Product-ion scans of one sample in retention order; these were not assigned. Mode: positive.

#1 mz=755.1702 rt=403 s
119.088(21),
184.071(152),
203.183(33),
279.276(60),
327.286(62),
328.290(53),
361.279(111),
583.498(55),
612.582(24),
613.519(334),
613.564(24),
614.476(24),
614.524(999),
614.577(45),
707.474(26),
732.569(71),
734.568(53),
742.607(40),
747.550(27)

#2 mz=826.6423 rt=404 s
184.073(155),
768.587(999),
826.638(219)

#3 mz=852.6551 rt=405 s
184.073(138),
794.604(999),
852.655(134)

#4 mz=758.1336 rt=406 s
125.000(26),
184.075(999),
185.077(52)

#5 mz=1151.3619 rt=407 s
184.075(73),
599.504(29),
723.484(59),
760.584(826),
761.588(124),
780.608(23),
782.563(999),
783.569(139),
1151.361(282)

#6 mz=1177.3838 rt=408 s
184.074(70),
760.580(999),
761.588(122),
834.594(571),
835.600(64)

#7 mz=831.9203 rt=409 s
184.073(489),
185.077(84),
186.078(57),
744.625(24),
772.504(37),
772.551(28),
772.596(79),
772.633(37),
773.506(52),
773.596(999),
786.602(68),
810.584(145),
810.613(288),
811.604(571),
812.604(65)

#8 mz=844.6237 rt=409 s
184.074(151),
786.599(999),
844.634(359)

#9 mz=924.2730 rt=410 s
184.071(19),
221.081(10),
223.063(23),
266.994(29),
281.053(48),
297.082(21),
341.016(69),
355.070(286),
371.102(253),
415.046(17),
429.088(201),
445.120(146),
503.105(33),
519.140(42),
593.173(9),
651.121(9),
782.558(10),
782.593(16),
783.519(11),
786.604(9),
809.656(13),
809.697(11),
837.613(18),
842.581(12),
842.619(16),
873.200(26),
889.231(140),
924.266(999)

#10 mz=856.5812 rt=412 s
184.073(48),
185.077(6),
651.519(14),
673.515(93),
797.511(108),
798.603(106),
834.592(24),
856.575(999)

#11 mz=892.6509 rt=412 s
184.073(87),
834.594(999),
892.647(193)

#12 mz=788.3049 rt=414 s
86.098(28),
125.000(68),
184.074(999),
185.076(430),
186.078(174),
786.079(98)

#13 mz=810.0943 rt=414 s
86.098(24),
125.000(57),
184.074(999),
524.369(39),
786.600(26),
787.603(21),
808.001(121),
808.580(28)

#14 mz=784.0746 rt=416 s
125.002(28),
184.074(999),
185.077(64),
782.564(26)

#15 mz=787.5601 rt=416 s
86.099(49),
125.001(111),
166.063(23),
184.074(999),
184.852(50),
184.866(26),
184.964(70),
185.076(369),
503.333(25),
524.369(39),
525.373(65),
604.534(41),
785.080(240)

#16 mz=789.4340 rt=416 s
125.001(35),
184.074(999),
185.077(461),
186.079(323),
187.081(43),
787.076(75),
787.604(34)

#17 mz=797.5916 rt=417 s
184.074(499),
185.077(50),
603.531(28),
608.567(71),
625.516(122),
749.508(155),
786.600(999),
787.605(119),
788.603(43),
789.609(45),
790.608(31)

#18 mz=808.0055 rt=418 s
146.983(31),
184.074(500),
185.078(47),
603.539(62),
625.516(211),
749.506(288),
786.599(931),
787.601(999),
788.608(331)

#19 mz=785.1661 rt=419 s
125.000(23),
184.074(999),
185.076(103),
760.589(42),
761.590(43),
782.572(42),
783.566(48)

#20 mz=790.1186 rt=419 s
125.001(34),
184.073(999),
185.076(401),
186.078(304),
187.082(43),
605.543(27),
775.602(38),
786.601(59),
787.073(36),
787.607(64),
788.612(29)

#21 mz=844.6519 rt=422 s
184.074(114),
786.598(999),
844.651(141)

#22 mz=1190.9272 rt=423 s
184.073(105),
259.169(101),
502.337(26),
749.498(52),
749.531(48),
750.528(27),
774.593(103),
775.632(28),
776.616(28),
782.555(30),
783.584(29),
786.600(999),
787.603(474),
788.629(56),
797.677(22),
808.580(955),
809.583(586),
810.599(140),
812.628(72),
813.630(24),
836.631(32),
895.562(25),
1061.625(24),
1117.689(45),
1117.751(26),
1173.748(90)

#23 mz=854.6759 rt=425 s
184.074(118),
796.620(999),
854.663(183)

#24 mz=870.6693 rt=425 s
184.074(104),
812.613(999),
870.666(157)

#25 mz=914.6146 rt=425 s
184.073(113),
720.588(999),
812.620(34),
832.583(30),
914.609(351)

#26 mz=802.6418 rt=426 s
184.074(226),
603.536(22),
742.573(34),
744.590(999)

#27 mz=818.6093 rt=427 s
184.074(155),
613.559(5),
633.579(10),
635.538(14),
759.529(60),
760.585(193),
815.983(7),
818.604(999)

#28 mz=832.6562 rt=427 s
184.074(151),
649.517(142),
773.513(130),
774.600(999),
812.612(30)

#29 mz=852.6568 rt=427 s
184.073(103),
793.497(49),
794.603(999),
852.645(294)

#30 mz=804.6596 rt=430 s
184.073(146),
253.089(24),
746.606(999),
804.654(165)

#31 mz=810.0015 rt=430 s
125.002(22),
184.073(999),
185.075(25),
604.539(41),
616.167(20),
625.509(24),
626.518(124),
750.520(162)

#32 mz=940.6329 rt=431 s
184.073(105),
195.036(33),
371.054(40),
389.065(44),
746.606(999),
940.627(315)

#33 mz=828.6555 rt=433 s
184.073(148),
770.604(999),
828.651(315)

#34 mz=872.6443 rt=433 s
184.072(163),
813.619(83),
814.620(646),
872.652(999)

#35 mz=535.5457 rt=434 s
252.270(82),
253.274(69),
264.269(754),
265.273(999),
271.281(24),
282.278(100),
283.283(146),
505.514(41),
517.519(208)

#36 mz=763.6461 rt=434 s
86.098(22),
125.001(47),
184.074(999),
185.077(322),
761.151(111)

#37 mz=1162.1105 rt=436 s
59.064(31),
184.073(38),
574.509(25),
610.587(999),
759.643(63),
762.589(196),
763.601(97),
770.629(58),
781.090(25),
781.616(99),
782.620(29),
784.574(91),
784.604(32),
785.589(54),
785.629(25),
786.573(21),
796.610(44),
797.640(21),
1162.115(27)

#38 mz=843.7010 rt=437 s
184.073(205),
785.653(999),
843.704(134)

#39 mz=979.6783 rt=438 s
184.073(140),
785.652(999),
979.689(181)

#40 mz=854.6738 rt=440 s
184.073(117),
796.620(999),
854.667(155)

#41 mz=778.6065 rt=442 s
294.315(33),
307.300(37),
361.274(208),
387.289(999),
389.305(43),
392.292(425),
418.306(153),
466.328(22),
510.298(77),
579.532(40),
637.553(485),
720.571(36),
760.567(48)

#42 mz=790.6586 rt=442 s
125.000(36),
184.074(999),
185.077(387),
186.079(151),
788.076(90)

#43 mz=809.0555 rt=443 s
146.984(46),
184.074(873),
185.079(41),
364.362(46),
580.540(149),
580.567(48),
624.549(157),
624.580(106),
624.601(75),
625.515(139),
625.572(860),
626.552(60),
626.576(85),
667.558(46),
721.553(107),
721.568(134),
722.568(53),
748.555(305),
749.493(44),
749.510(49),
749.560(999),
750.537(65),
750.575(140),
784.572(67),
785.661(73),
788.606(78)

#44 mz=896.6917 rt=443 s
184.073(116),
838.629(999)

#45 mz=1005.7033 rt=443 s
184.073(126),
811.666(999),
1005.693(192)

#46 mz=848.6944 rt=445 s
184.074(999),
185.077(27),
789.616(106),
790.623(814),
845.936(65)

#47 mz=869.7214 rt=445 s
184.074(180),
811.581(21),
811.666(999),
869.714(161)

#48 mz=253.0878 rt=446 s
59.064(396),
88.938(23),
114.952(27),
116.969(697),
134.980(52),
152.990(24),
195.037(999),
253.091(104)

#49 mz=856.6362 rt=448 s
184.073(162),
796.637(31),
797.617(25),
798.636(999),
856.645(705)

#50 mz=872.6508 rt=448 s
184.074(124),
814.630(999)

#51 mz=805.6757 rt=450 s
184.074(267),
361.277(7),
362.275(9),
444.322(7),
445.327(8),
622.610(7),
664.573(12),
746.598(19),
747.608(62),
776.110(7),
788.613(12),
795.646(6),
799.664(5),
800.659(8),
805.675(999)

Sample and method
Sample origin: Homo sapiens
Study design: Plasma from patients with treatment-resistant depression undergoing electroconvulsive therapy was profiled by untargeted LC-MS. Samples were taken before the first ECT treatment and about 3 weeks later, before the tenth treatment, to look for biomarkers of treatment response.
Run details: treatment: electroconvulsive therapy; time: baseline before first ECT; material: blood plasma; method: QTOF positive mode; clinical group: treatment-resistant depression
Dataset: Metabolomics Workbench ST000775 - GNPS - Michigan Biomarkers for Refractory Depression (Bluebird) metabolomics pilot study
